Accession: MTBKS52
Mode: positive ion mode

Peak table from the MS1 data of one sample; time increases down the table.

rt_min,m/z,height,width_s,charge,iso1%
14.14,158.958,2.6e1,7,-,-
14.14,355.278,1.7e1,6,-,-
14.14,594.580,1.6e1,6,-,-
14.15,616.400,1.8e1,4,-,-
14.15,580.581,1.7e1,4,-,-
14.16,243.885,5.3e1,14,-,-
14.16,510.498,1.8e1,4,-,-
14.16,313.904,1.2e1,6,-,-
14.16,540.545,1.1e1,6,-,-
14.16,487.346,1.9e1,6,-,-
14.16,113.962,1.8e1,8,-,-
14.16,333.148,1.7e1,4,-,-
14.16,154.969,1.6e1,14,-,-
14.16,590.552,1.5e1,7,-,-
14.17,335.147,6.5e1,4,-,-
14.17,141.984,3.6e1,10,-,-
14.17,138.968,1.8e1,3,-,-
14.17,624.606,1.2e1,4,-,-
14.17,632.599,1.2e1,5,-,-
14.18,457.221,1.2e1,3,-,-
14.19,157.084,2.4e1,9,-,-
14.19,707.487,1.6e1,3,-,-
14.20,100.012,2.5e1,9,-,-
14.20,145.951,2.4e1,5,-,-
14.21,141.955,2.9e1,5,-,-
14.21,142.990,2.1e1,8,-,-
14.21,223.986,3.5e1,11,-,-
14.21,524.509,1.4e1,5,-,-
14.21,101.503,1.1e1,7,-,-
14.22,335.254,7.0e1,6,-,-
14.22,480.451,1.9e1,4,-,-
14.22,596.603,1.5e1,6,-,-
14.23,385.685,3.5e1,3,-,-
14.23,767.383,3.1e1,5,-,-
14.23,284.908,2.1e1,5,-,-
14.24,271.085,6.6e1,4,-,-
14.24,740.417,4.6e1,5,-,-
14.24,808.383,1.6e1,4,-,-
14.24,604.559,1.4e1,3,-,-
14.24,622.612,1.2e1,4,-,-
14.25,806.379,4.4e1,8,-,-
14.26,182.961,5.7e1,10,-,-
14.26,536.514,1.9e1,5,-,-
14.27,386.186,2.4e1,5,-,-
14.27,713.472,4.2e1,7,-,-
14.27,749.412,2.2e1,4,-,-
14.27,114.011,1.6e1,3,-,-
14.27,590.552,1.5e1,6,-,-
14.27,708.395,1.5e1,3,-,-
14.28,813.381,7.2e1,6,-,-
14.28,693.452,5.5e1,6,-,-
14.28,140.992,5.1e1,8,-,-
14.28,618.605,1.8e1,8,-,-
14.28,552.543,1.6e1,6,-,-
14.29,693.446,5.2e1,7,1,61
14.29,815.366,3.4e1,4,-,-
14.29,769.381,2.6e1,5,-,-
14.29,742.491,2.4e1,5,-,-
14.29,524.516,2.1e1,4,-,-
14.29,730.478,2.1e1,5,-,-
14.29,478.439,1.8e1,2,-,-
14.29,538.526,1.8e1,11,-,-
14.29,701.355,1.4e1,4,-,-
14.29,137.967,1.4e1,7,-,-
14.30,385.183,6.7e1,5,-,-
14.30,263.234,5.7e1,4,-,-
14.30,433.235,5.3e1,7,-,-
14.30,625.317,5.1e1,3,2,72
14.30,466.435,3.5e1,5,-,-
14.30,649.403,2.8e1,4,-,-
14.30,186.979,2.6e1,5,-,-
14.30,592.563,2.3e1,3,-,-
14.30,594.586,1.8e1,5,-,-
14.30,641.107,1.2e1,5,-,-
14.31,581.388,5.5e1,4,-,-
14.31,655.385,4.8e1,8,-,-
14.31,337.271,3.8e1,8,-,-
14.31,597.385,2.9e1,4,-,-
14.31,312.260,2.9e1,4,-,-
14.31,606.598,1.8e1,7,-,-
14.31,513.391,1.3e1,8,-,-
14.32,355.279,3.5e1,4,-,-
14.32,497.295,3.3e1,3,-,-
14.32,574.386,2.7e1,4,-,-
14.32,145.953,2.4e1,4,-,-
14.32,490.423,2.0e1,4,-,-
14.32,554.558,1.9e1,5,-,-
14.32,602.583,1.2e1,4,-,-
14.32,538.174,1.1e1,5,-,-
14.32,672.418,6.1e1,3,-,-
14.32,573.390,4.0e1,3,-,-
14.32,583.402,3.2e1,3,-,-
14.32,639.115,3.1e1,3,-,-
14.32,115.965,2.5e1,21,-,-
14.32,650.403,1.7e1,3,-,-
14.33,454.433,2.0e1,11,-,-
14.33,506.467,1.8e1,4,-,-
14.33,110.016,1.7e1,6,-,-
14.33,464.407,1.5e1,4,-,-
14.34,290.609,3.0e1,6,-,-
14.34,468.448,2.1e1,7,-,-
14.34,233.157,1.8e1,4,-,-
14.34,520.474,1.5e1,4,-,-
14.34,522.482,1.5e1,3,-,-
14.34,101.005,1.4e1,14,-,-
14.35,157.080,2.5e1,12,-,-
14.35,504.452,2.3e1,3,-,-
14.35,579.187,2.3e1,5,-,-
14.35,492.442,2.1e1,8,-,-
14.35,576.544,1.8e1,5,-,-
14.35,137.962,1.4e1,3,-,-
14.35,605.581,1.3e1,7,-,-
14.36,540.183,5.4e1,6,-,-
14.36,117.962,1.2e1,3,-,-
14.37,467.260,4.3e1,8,-,-
14.37,158.961,1.2e1,5,-,-
14.38,290.603,5.0e1,3,-,-
14.38,511.727,1.6e1,3,-,-
14.38,443.325,2.9e1,4,-,-
14.38,302.978,2.5e1,3,-,-
14.38,144.982,2.0e1,4,-,-
14.39,536.179,4.1e1,14,-,-
14.39,640.128,1.4e1,4,-,-
14.39,291.108,1.2e1,6,-,-
14.40,552.536,2.1e1,3,-,-
14.40,641.119,1.9e1,5,-,-
14.40,605.581,1.3e1,7,-,-
14.41,182.960,6.0e1,4,-,-
14.41,537.191,5.0e1,9,-,-
14.41,1021.446,4.2e1,6,-,-
14.41,113.012,3.2e1,20,-,-
14.41,641.101,2.4e1,4,-,-
14.41,1043.442,1.9e1,7,-,-
14.41,528.238,1.8e1,5,-,-
14.42,271.092,7.2e1,14,-,-
14.42,502.223,3.2e1,8,-,-
14.42,399.299,2.2e1,9,-,-
14.42,608.598,1.8e1,4,-,-
14.42,622.610,1.6e1,4,-,-
14.43,511.223,3.0e1,7,-,-
14.43,145.952,2.8e1,16,-,-
14.43,399.306,2.6e1,7,-,-
14.43,1023.452,2.4e1,5,-,-
14.43,548.510,2.1e1,9,-,-
14.43,483.269,7.1e1,12,-,-
14.43,987.512,7.0e1,2,1,54
14.43,988.502,3.8e1,6,-,-
14.43,592.569,2.7e1,3,-,-
14.43,115.962,2.3e1,10,-,-
14.43,1019.466,1.7e1,3,-,-
14.44,578.185,5.5e1,9,-,-
14.44,1009.484,2.6e1,5,-,-
14.44,496.468,1.9e1,7,-,-
14.44,580.188,1.4e1,6,-,-
14.44,948.544,1.1e1,4,-,-
14.45,502.212,2.6e1,9,-,-
14.45,620.613,2.2e1,6,-,-
14.45,522.498,2.1e1,4,-,-
14.45,125.967,1.3e1,5,-,-
14.46,270.592,4.4e1,9,-,-
14.46,165.988,1.8e1,9,-,-
14.46,516.439,1.3e1,5,-,-
14.47,578.549,1.8e1,6,-,-
14.47,521.225,1.6e1,4,-,-
14.47,101.007,1.1e1,3,-,-
14.48,566.554,2.6e1,7,-,-
14.48,355.276,2.5e1,4,-,-
14.48,989.496,1.7e1,5,-,-
14.49,291.603,2.1e1,13,-,-
14.49,512.213,2.0e1,6,-,-
14.49,604.567,2.0e1,4,-,-
14.49,452.415,1.9e1,3,-,-
14.49,312.260,5.2e1,5,-,-
14.49,550.524,2.3e1,2,-,-
14.49,484.487,1.8e1,4,-,-
14.49,577.548,1.5e1,6,-,-
14.50,290.608,4.1e1,8,2,40
14.50,542.195,2.9e1,8,-,-
14.50,302.973,2.5e1,8,-,-
14.50,482.463,2.2e1,6,-,-
14.50,552.534,2.2e1,3,-,-
14.50,508.486,2.1e1,3,-,-
14.50,538.189,2.0e1,3,-,-
14.50,546.495,1.6e1,4,-,-
14.50,512.517,1.4e1,5,-,-
14.51,639.113,3.3e1,10,-,-
14.51,113.961,1.4e1,11,-,-
14.52,516.451,1.5e1,8,-,-
14.52,399.313,1.4e1,5,-,-
14.52,624.182,1.2e1,3,-,-
14.53,223.988,3.6e1,6,-,-
14.53,594.590,2.0e1,9,-,-
14.53,606.581,1.9e1,2,-,-
14.53,588.547,1.8e1,6,-,-
14.53,154.966,1.7e1,11,-,-
14.53,596.609,1.5e1,3,-,-
14.54,987.522,3.8e1,4,-,-
14.54,157.081,2.5e1,5,-,-
14.54,578.553,2.1e1,3,-,-
14.54,534.492,1.8e1,3,-,-
